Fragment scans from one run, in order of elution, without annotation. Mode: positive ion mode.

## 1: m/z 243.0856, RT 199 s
mz,intensity
172.085,999
216.073,686
243.087,622
198.065,578
173.087,207
217.077,175
170.068,121
199.068,111
145.073,107
200.080,87
157.073,82
130.060,45
135.081,41
225.076,39

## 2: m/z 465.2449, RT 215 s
mz,intensity
465.242,999
463.226,264
463.199,206
157.099,180
161.092,169
183.115,151
149.094,149
339.194,138
281.151,136
209.078,136
449.251,135
251.126,129
195.138,125
421.219,125

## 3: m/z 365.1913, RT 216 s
mz,intensity
365.191,999
178.119,171
145.102,164
187.111,164
187.072,153
179.105,138
205.156,138
205.127,122
105.067,121
133.100,117
131.081,104
173.093,104
239.118,95
363.167,95

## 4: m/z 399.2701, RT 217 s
mz,intensity
337.270,999
399.269,800
397.255,155
338.271,129
397.220,114
319.263,110
381.263,85
135.113,80
133.097,57
223.133,55
135.079,53
317.165,50
397.188,46
161.132,45

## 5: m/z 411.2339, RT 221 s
mz,intensity
411.234,999
409.213,757
133.098,259
159.115,251
201.123,220
119.082,203
203.103,203
131.083,199
259.132,196
147.115,191
231.131,190
349.233,183
187.110,182
393.227,170

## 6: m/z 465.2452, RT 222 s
mz,intensity
465.241,999
463.230,246
463.195,191
133.097,149
187.107,140
447.240,130
189.089,129
191.140,128
187.147,127
179.104,121
171.111,118
419.220,116
181.122,115
231.136,110

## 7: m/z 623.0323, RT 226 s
mz,intensity
540.005,999
623.032,913
477.988,383
558.015,328
475.992,243
393.970,234
455.987,219
415.971,165
413.975,133
331.953,125
541.010,106
351.959,86
289.942,70
457.982,67

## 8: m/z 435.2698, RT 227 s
mz,intensity
435.275,999
145.098,626
391.206,566
433.214,499
109.063,435
133.096,433
147.111,427
433.185,414
220.097,386
220.119,375
161.094,351
159.111,349
171.112,337
313.169,318

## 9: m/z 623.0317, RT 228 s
mz,intensity
623.031,999
540.005,997
477.988,393
558.016,359
475.994,245
393.969,235
455.987,203
415.971,153
413.976,145
331.951,121
541.008,113
351.959,77
289.942,71
457.983,65

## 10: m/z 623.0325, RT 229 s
mz,intensity
540.005,999
623.031,955
477.989,411
558.016,331
393.970,244
455.986,227
475.993,223
413.976,160
415.971,134
541.008,122
331.953,119
351.959,88
289.941,71
457.985,62

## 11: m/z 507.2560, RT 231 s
mz,intensity
507.252,999
505.237,338
205.120,296
173.127,203
107.083,158
163.108,153
191.104,149
167.105,136
197.131,129
145.100,101
191.143,99
109.096,96
149.129,92
147.111,91

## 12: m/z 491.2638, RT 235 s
mz,intensity
491.260,999
133.100,290
241.156,263
189.128,260
489.247,258
105.066,249
191.103,232
145.098,220
135.115,214
489.208,192
473.296,188
489.277,186
151.111,184
473.253,179

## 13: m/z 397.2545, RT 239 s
mz,intensity
337.269,999
397.255,799
335.254,469
395.235,256
147.078,170
240.075,154
107.083,144
105.071,139
379.249,137
213.066,135
175.111,128
131.082,119
109.100,116
161.125,114

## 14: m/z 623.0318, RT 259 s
mz,intensity
540.006,999
623.032,937
477.988,399
558.015,338
475.992,248
393.969,217
455.986,190
415.972,146
331.952,136
413.976,129
541.008,108
351.958,80
457.981,69
289.941,66

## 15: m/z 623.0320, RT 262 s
mz,intensity
623.031,999
540.005,970
477.989,390
558.016,317
475.993,238
393.969,217
455.986,201
413.975,146
415.971,124
331.952,116
541.007,105
351.959,73
289.941,71
353.953,52

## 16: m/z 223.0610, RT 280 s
mz,intensity
209.007,999
207.033,858
211.010,723
173.009,692
208.027,647
164.034,596
176.143,557
141.097,538
107.045,532
215.088,512
217.997,448
217.075,442
135.043,435
162.107,435

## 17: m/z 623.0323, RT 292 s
mz,intensity
540.006,999
623.032,975
477.988,398
558.017,355
393.969,248
475.993,218
455.986,202
413.977,159
415.971,144
331.953,125
541.009,117
351.958,93
289.941,78
457.982,64

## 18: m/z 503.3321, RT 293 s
mz,intensity
503.332,999
189.090,253
501.326,250
189.163,237
95.083,209
137.095,186
159.117,174
241.161,167
201.121,163
253.158,150
221.151,137
133.096,132
486.321,131
161.093,128

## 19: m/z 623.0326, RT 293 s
mz,intensity
540.005,999
623.032,915
477.989,382
558.015,368
393.970,241
475.993,228
455.987,200
415.971,157
413.975,150
541.007,125
331.953,108
351.959,79
289.942,60
478.988,59

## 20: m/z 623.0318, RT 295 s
mz,intensity
540.005,999
623.031,870
558.016,344
477.989,342
475.993,209
393.969,191
455.986,190
415.970,137
413.975,130
541.009,115
331.952,110
351.958,79
457.982,67
289.940,55

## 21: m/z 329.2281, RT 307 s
mz,intensity
329.227,999
209.129,229
240.121,70
267.136,68
241.061,58
181.115,56
98.981,45
181.098,45
185.130,44
237.161,44
112.119,43
236.121,43
153.057,43
125.092,40

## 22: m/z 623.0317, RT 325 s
mz,intensity
540.005,999
623.033,921
477.989,424
558.016,343
393.969,238
455.986,234
475.993,229
415.971,152
413.975,150
331.952,116
541.008,110
289.941,88
351.959,73
457.981,70

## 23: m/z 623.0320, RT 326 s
mz,intensity
540.005,999
623.032,956
477.988,410
558.016,354
393.970,219
475.993,211
455.987,185
413.976,157
415.972,142
331.952,134
541.009,101
351.960,93
289.942,72
457.980,64

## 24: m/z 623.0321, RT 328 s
mz,intensity
540.005,999
623.032,901
477.988,396
558.015,332
475.993,252
393.969,207
455.986,206
413.976,160
541.008,126
415.971,119
331.953,114
351.957,91
353.953,64
289.941,62

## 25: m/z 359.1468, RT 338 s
mz,intensity
149.056,999
105.031,601
150.059,144
107.036,39
260.959,31

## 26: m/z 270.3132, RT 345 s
mz,intensity
270.313,999
158.187,389
156.169,55
207.004,22
242.141,17
214.043,16
251.068,16
216.989,15
133.101,15
186.057,14
174.041,13
228.103,13
152.098,12
229.153,12

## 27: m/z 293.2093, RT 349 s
mz,intensity
293.209,999
219.175,242
107.048,125
204.143,78
203.137,60
249.177,60
139.114,57
171.113,57
175.146,55
133.091,54
165.122,53
123.079,52
100.111,51
196.132,51

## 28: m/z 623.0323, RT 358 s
mz,intensity
540.006,999
623.031,946
477.989,339
558.018,307
475.993,212
393.969,197
455.987,191
415.972,149
413.975,141
541.007,115
331.953,106
351.960,90
289.943,74
457.981,56

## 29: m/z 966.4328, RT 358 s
mz,intensity
966.431,999
906.414,270
907.418,170
846.376,93
404.253,93
320.125,91
623.405,83
726.326,75
293.230,74
568.318,68
908.432,68
319.219,67
191.178,66
355.058,66

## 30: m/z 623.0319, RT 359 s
mz,intensity
540.006,999
623.032,980
477.989,392
558.016,340
393.970,230
475.994,203
455.988,193
413.977,162
415.972,142
331.951,110
541.008,100
289.942,80
351.959,73
457.984,54

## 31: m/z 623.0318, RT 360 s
mz,intensity
540.007,999
623.032,968
477.989,392
558.017,323
393.970,241
475.993,221
455.987,188
413.976,142
415.971,138
541.007,124
331.952,120
351.959,86
289.943,71
395.966,57

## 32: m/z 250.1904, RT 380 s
mz,intensity
179.104,999
151.073,411
151.109,405
221.149,330
180.108,233
207.172,225
194.126,189
152.080,172
193.119,129
165.088,102
179.142,94
123.078,88
180.146,86
178.099,86

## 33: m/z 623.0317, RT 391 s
mz,intensity
540.005,999
623.032,912
477.988,399
558.016,362
393.968,262
455.986,214
475.992,208
413.976,178
331.952,161
541.008,139
415.971,131
351.960,115
289.943,63
457.984,60

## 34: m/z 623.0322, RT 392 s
mz,intensity
540.005,999
623.032,895
477.988,421
558.017,324
455.986,222
393.968,215
475.993,211
415.970,164
413.977,148
541.009,114
331.952,102
351.960,93
289.941,70
457.982,69

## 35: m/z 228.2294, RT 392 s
mz,intensity
228.228,999
124.083,157
137.056,84
148.090,70
155.073,65
132.963,59
153.097,59
106.044,56
149.086,53
130.121,52
175.143,52

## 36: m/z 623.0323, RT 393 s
mz,intensity
540.006,999
623.033,873
477.989,396
558.016,304
393.969,240
475.994,227
455.986,194
413.976,169
541.008,133
331.953,127
415.972,124
351.959,81
289.942,76
457.983,71

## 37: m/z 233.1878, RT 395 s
mz,intensity
217.157,999
233.187,982
201.127,154
218.161,151
202.128,102
161.094,73
175.110,67
133.097,49
133.062,45
189.161,34

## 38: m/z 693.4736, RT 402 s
mz,intensity
693.474,999
691.438,45
230.213,39
237.099,39
194.079,33
477.152,32
690.173,32
153.089,32
691.164,32
105.029,30
111.039,30
134.089,30
224.084,29
543.380,29

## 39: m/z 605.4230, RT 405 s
mz,intensity
605.421,999
137.130,95
207.138,75
139.037,70
135.115,64
198.051,61
127.072,59
408.386,58
603.468,53
385.142,52
166.048,51
547.312,51
226.087,50
288.176,50

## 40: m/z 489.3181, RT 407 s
mz,intensity
319.108,999
375.171,776
263.045,559
487.358,265
376.171,254
320.106,200
189.160,138
489.320,132
377.178,131
431.230,129
264.050,121
177.089,56
139.039,54
190.167,48

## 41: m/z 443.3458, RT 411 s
mz,intensity
425.343,999
175.111,906
147.115,839
159.114,826
145.097,787
191.105,777
133.097,766
157.098,712
155.139,689
285.184,606
161.131,586
95.083,560
143.084,550
199.146,544

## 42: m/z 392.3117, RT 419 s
mz,intensity
262.173,999
263.176,178
147.114,109
163.108,92
149.134,90
223.146,77
267.170,74
291.158,74
142.071,66
281.192,63
374.282,62
219.155,59
149.021,56
265.025,56

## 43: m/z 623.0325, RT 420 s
mz,intensity
623.031,999
540.006,941
606.269,730
477.988,398
558.015,353
607.273,270
530.253,253
547.255,248
475.993,243
393.970,225
546.249,210
455.985,177
501.228,164
415.973,145

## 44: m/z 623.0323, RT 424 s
mz,intensity
540.006,999
623.032,855
477.989,369
558.015,332
393.970,247
475.992,198
455.987,182
413.976,132
541.008,128
331.952,119
415.970,117
351.958,98
289.943,82
457.981,71

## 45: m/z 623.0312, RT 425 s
mz,intensity
540.005,999
623.032,985
477.989,362
558.016,361
475.994,207
393.969,186
455.987,175
415.969,130
413.977,124
541.010,105
331.953,96
351.959,87
289.941,70
457.981,59

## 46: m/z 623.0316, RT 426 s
mz,intensity
540.005,999
623.032,881
477.989,389
558.016,347
475.992,229
393.970,228
455.987,180
413.975,176
415.972,154
331.951,126
541.003,73
457.983,72
351.960,71
289.941,62

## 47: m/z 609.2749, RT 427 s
mz,intensity
547.233,999
607.253,514
548.234,432
579.259,160
519.232,123
549.239,89
580.262,68
474.198,63
475.209,63
530.255,35
520.252,33
531.259,30

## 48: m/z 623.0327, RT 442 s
mz,intensity
623.031,999
540.006,895
477.988,363
558.018,336
475.991,243
455.986,190
393.968,162
413.975,156
415.971,129
541.006,120
331.953,110
351.957,83
538.258,69
457.982,65

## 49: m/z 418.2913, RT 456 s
mz,intensity
418.292,999
306.161,148
168.061,102
251.078,93
111.117,78
304.151,77
183.118,65
416.278,65
193.157,62
217.118,62
161.073,61
232.092,60
109.095,59
307.164,59

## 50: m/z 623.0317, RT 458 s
mz,intensity
540.006,999
623.032,951
477.988,429
558.017,324
393.970,259
475.992,257
455.987,237
413.975,193
415.972,169
331.953,122
541.009,117
351.957,78
353.954,68
289.942,66

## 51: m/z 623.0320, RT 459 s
mz,intensity
540.005,999
623.032,978
477.988,421
558.016,339
393.969,281
475.992,221
413.976,179
455.987,176
415.972,171
331.953,122
541.008,117
351.958,99
621.266,86
289.940,71

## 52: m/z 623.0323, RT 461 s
mz,intensity
540.005,999
623.032,965
477.989,408
558.017,304
475.992,228
393.969,216
455.987,206
415.973,154
413.976,154
541.007,119
331.952,115
351.957,110
289.941,81
291.938,63

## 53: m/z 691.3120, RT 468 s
mz,intensity
691.316,999
593.270,191
631.289,164
504.243,84
632.289,73
592.257,70
503.248,60
109.099,58
239.237,58
251.139,58
393.232,56
519.231,56
395.091,54
629.412,53

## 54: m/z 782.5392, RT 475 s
mz,intensity
782.542,999
203.049,885
201.033,869
390.297,696
404.312,655
320.253,645
202.041,460
184.069,400
554.328,336
312.118,323
330.155,262
583.357,213
612.364,203
321.258,201

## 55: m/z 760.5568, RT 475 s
mz,intensity
184.070,999
138.088,784
272.256,478
290.244,369
273.219,270
126.088,265
257.228,241
145.098,230
308.258,210
261.219,182
274.254,179
291.235,176
292.263,171
245.228,169

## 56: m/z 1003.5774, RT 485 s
mz,intensity
259.167,999
1003.576,771
260.171,411
970.579,396
971.583,321
938.581,192
937.577,177
529.274,175
677.362,159
972.591,122
443.238,114
694.374,111
734.433,111
489.237,90

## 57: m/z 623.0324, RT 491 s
mz,intensity
540.006,999
623.032,905
477.990,366
558.017,334
393.969,257
475.992,248
455.987,189
415.972,167
413.975,154
541.009,115
351.959,104
331.952,102
289.942,81
291.937,62

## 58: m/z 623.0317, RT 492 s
mz,intensity
540.005,999
623.033,844
477.990,345
558.015,265
393.969,239
475.992,214
455.987,210
413.976,151
415.970,129
541.010,116
331.953,112
351.956,89
289.942,76
457.980,62

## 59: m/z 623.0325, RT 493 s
mz,intensity
540.006,999
623.032,918
477.988,360
558.017,335
393.970,250
475.993,243
455.986,205
413.975,153
331.953,146
415.972,133
541.009,122
351.959,98
457.982,84
289.941,71

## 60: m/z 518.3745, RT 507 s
mz,intensity
361.192,999
417.251,466
305.127,290
362.194,250
240.083,139
481.328,136
306.128,127
473.318,120
418.256,111
417.336,109
249.069,88
363.198,77
418.346,63
179.176,49

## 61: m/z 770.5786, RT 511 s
mz,intensity
138.089,999
290.246,905
420.343,776
273.221,593
184.072,447
300.286,391
308.258,354
590.512,300
156.100,282
438.352,242
291.234,239
378.332,210
421.350,200
245.220,198

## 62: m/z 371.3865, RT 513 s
mz,intensity
97.098,999
111.113,597
98.102,139
95.084,136
369.298,116
99.078,85
299.065,82
268.268,62
163.145,61
199.151,61
225.036,54
166.987,53
369.334,53
150.134,51

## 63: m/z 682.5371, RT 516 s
mz,intensity
223.144,999
465.332,898
353.205,879
577.455,878
381.271,837
269.149,814
423.286,608
553.418,531
363.261,459
637.485,441
680.438,389
335.197,387
441.290,381
679.452,367

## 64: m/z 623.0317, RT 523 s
mz,intensity
623.031,999
540.006,931
477.988,350
558.016,332
393.969,228
475.993,213
455.985,212
415.971,155
413.976,117
541.008,116
331.953,107
351.959,74
289.940,63
457.982,62

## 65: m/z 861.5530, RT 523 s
mz,intensity
415.174,999
471.237,826
527.299,795
528.304,234
416.179,220
472.240,211
563.224,185
619.289,151
581.237,120
163.111,117
675.354,114
731.416,89
219.171,75
149.057,73

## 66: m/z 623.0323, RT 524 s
mz,intensity
540.006,999
623.032,976
477.989,362
558.017,350
455.986,241
475.994,226
393.969,221
413.974,157
415.971,139
331.953,131
351.958,105
541.007,95
289.942,62
457.981,62

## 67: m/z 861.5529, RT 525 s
mz,intensity
415.173,999
527.300,755
471.237,584
861.548,274
619.295,194
581.247,188
163.106,183
416.180,166
528.315,165
373.210,150
583.357,137
472.246,136
95.084,127
563.227,124

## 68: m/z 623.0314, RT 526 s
mz,intensity
540.006,999
623.032,987
477.990,396
558.018,341
475.993,277
393.970,275
455.986,243
413.976,162
415.972,156
331.952,137
541.011,129
351.958,96
289.942,74
457.979,61

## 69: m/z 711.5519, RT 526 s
mz,intensity
308.147,999
244.130,212
251.089,184
290.136,177
309.151,122
262.144,117
276.268,112
280.152,106
216.135,84
210.075,76
385.099,75
288.119,72
382.219,72
272.127,66

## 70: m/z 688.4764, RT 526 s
mz,intensity
688.476,999
628.454,248
308.144,199
516.329,166
251.091,144
576.352,101
629.453,90
686.461,67
517.331,66
309.153,50
244.132,50
216.137,49
290.142,46
262.139,40

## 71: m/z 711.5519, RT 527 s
mz,intensity
308.148,999
276.266,910
277.268,193
290.137,167
262.145,152
309.152,150
326.157,148
244.133,112
272.257,107
259.237,100
294.275,93
711.545,82
530.494,76
364.209,74

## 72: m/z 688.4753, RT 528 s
mz,intensity
688.476,999
628.454,202
308.147,176
686.456,136
576.348,110
629.461,61
516.326,60
244.131,45
262.139,42
290.138,37
216.097,35
309.154,35
280.155,35
517.331,33

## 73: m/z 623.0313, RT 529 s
mz,intensity
623.032,999
540.006,997
477.989,426
558.017,338
475.994,232
455.986,203
393.969,201
413.978,181
541.007,122
415.970,105
331.950,99
351.959,88
289.940,77
457.982,62

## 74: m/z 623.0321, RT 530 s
mz,intensity
623.031,999
540.005,940
477.989,379
558.016,303
393.970,242
475.992,215
455.986,167
413.976,152
331.952,123
415.969,113
541.008,107
351.958,71
289.943,61
329.955,55

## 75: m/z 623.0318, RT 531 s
mz,intensity
540.005,999
623.032,817
477.989,361
558.017,289
393.970,271
475.992,224
455.987,187
413.976,162
415.971,140
331.952,115
541.010,101
351.959,89
457.983,76
264.121,70

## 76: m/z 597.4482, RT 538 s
mz,intensity
597.447,999
411.362,867
412.363,235
221.077,151
409.346,71
469.360,66
487.373,62
595.401,60
177.088,58
175.075,57
185.131,53
119.081,46
271.124,45
121.094,44

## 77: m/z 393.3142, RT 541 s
mz,intensity
268.183,999
393.310,521
269.182,421
134.095,383
323.255,226
324.276,157
211.144,148
238.165,132
135.096,123
365.333,114
224.150,113
242.173,113
199.125,108
155.079,105

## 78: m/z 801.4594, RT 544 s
mz,intensity
593.276,999
533.257,620
594.277,456
801.459,432
592.268,425
534.255,264
472.150,142
492.174,139
595.283,101
522.188,57
411.360,50
493.182,42
798.588,36
184.069,32

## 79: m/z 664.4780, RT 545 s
mz,intensity
664.479,999
552.350,679
553.354,336
278.136,328
440.234,266
334.202,236
662.498,224
380.209,198
436.265,157
260.126,148
262.142,138
492.329,130
622.029,120
232.131,116

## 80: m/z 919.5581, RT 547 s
mz,intensity
919.551,999
591.263,605
675.312,602
609.264,407
592.267,387
593.270,296
901.549,293
902.566,269
676.328,265
520.246,255
899.541,254
533.255,230
608.255,215
355.073,208

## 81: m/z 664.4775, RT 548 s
mz,intensity
664.479,999
552.353,535
278.136,273
234.148,273
324.139,256
662.498,250
622.036,249
260.128,233
553.353,193
288.121,163
550.375,163
334.200,162
380.202,161
390.259,149

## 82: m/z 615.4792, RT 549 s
mz,intensity
177.086,999
193.117,441
337.234,225
178.089,119
309.201,109
469.351,68
338.237,53
194.120,44
353.265,37
179.101,32
310.206,32

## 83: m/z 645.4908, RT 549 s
mz,intensity
177.085,999
193.118,233
265.174,153
309.200,136
337.231,119
178.090,92
411.358,65
338.237,51
469.355,36
397.288,35
325.231,31
179.099,30

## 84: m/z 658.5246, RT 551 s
mz,intensity
221.041,999
241.069,920
195.062,442
239.053,353
151.073,334
197.079,305
297.132,291
169.045,221
223.062,184
177.051,154
298.141,133
242.070,117
336.207,106
190.896,102

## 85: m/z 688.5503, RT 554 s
mz,intensity
181.119,999
301.180,369
182.124,104
319.192,99
163.113,87
183.135,76
302.178,70
111.040,58
135.116,48
425.340,48
149.130,47
163.147,47
137.132,45
329.169,45

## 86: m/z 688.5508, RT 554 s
mz,intensity
181.120,999
301.177,479
182.123,163
111.042,143
319.198,117
163.113,100
183.139,64
302.179,50
283.166,47
273.183,47
231.107,47
135.115,46
207.137,46
217.121,43

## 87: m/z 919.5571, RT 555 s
mz,intensity
917.610,999
916.617,899
607.259,855
919.564,822
593.273,661
520.250,570
608.263,521
623.255,438
901.560,371
917.527,364
917.548,350
547.233,348
609.268,343
591.263,335

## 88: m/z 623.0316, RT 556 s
mz,intensity
540.005,999
623.032,827
477.989,387
393.970,285
558.016,279
475.992,241
455.987,193
415.971,169
413.975,160
331.952,129
541.009,108
351.958,101
289.943,95
395.965,82

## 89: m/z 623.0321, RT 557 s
mz,intensity
540.006,999
623.031,866
477.988,319
558.016,291
475.993,224
455.987,222
393.969,187
413.975,158
415.970,146
541.013,120
331.952,106
351.960,100
353.956,81
457.985,75

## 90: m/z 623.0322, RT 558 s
mz,intensity
540.005,999
623.032,902
477.989,353
558.017,322
393.969,239
475.995,220
455.987,217
413.975,166
415.971,154
331.955,139
541.009,98
351.958,90
457.983,69
289.943,63

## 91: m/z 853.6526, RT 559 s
mz,intensity
352.173,999
334.162,443
335.162,153
260.166,152
306.170,136
353.174,125
316.162,117
243.131,107
288.159,97
350.156,93
167.057,91
853.649,81
207.144,77
332.146,77

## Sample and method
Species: Atta texana
Mass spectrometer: maXis
Setting: fungus garden layer C
Extract: dichloromethane-methanol (2:1)
Method: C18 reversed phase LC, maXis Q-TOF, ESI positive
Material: fungus garden
Data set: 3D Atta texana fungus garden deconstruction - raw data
